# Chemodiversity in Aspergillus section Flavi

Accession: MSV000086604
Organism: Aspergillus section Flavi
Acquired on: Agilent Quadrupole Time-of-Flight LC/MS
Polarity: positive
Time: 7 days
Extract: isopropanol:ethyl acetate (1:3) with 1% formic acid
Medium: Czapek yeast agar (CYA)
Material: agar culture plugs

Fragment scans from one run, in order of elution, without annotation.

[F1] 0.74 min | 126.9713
- 40.9695 (253)
- 55.9343 (999)
- 57.9363 (110)
- 70.0650 (767)
- 85.9703 (44)
- 96.9595 (53)

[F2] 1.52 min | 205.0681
- 44.0492 (999)
- 84.0436 (542)
- 84.0809 (312)
- 84.0931 (76)

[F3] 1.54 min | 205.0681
- 84.0434 (471)
- 144.0664 (152)
- 205.0695 (999)

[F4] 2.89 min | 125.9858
- 40.9694 (999)

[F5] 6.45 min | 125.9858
- 40.9695 (999)

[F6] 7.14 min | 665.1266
- 337.0689 (933)
- 351.0481 (999)
- 665.1272 (641)

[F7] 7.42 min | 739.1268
- 363.0475 (139)
- 381.0591 (999)
- 739.1264 (218)

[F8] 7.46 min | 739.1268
- 363.0469 (107)
- 381.0584 (999)
- 739.1274 (223)

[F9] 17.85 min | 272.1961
- 88.0750 (88)
- 185.1278 (379)
- 187.1408 (13)
- 272.1970 (999)

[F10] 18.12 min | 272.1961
- 44.0496 (634)
- 57.0692 (59)
- 80.0524 (296)
- 88.0749 (999)

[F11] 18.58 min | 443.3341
- 59.0597 (320)
- 142.9404 (87)
- 226.1199 (220)
- 281.0445 (86)
- 443.3326 (999)
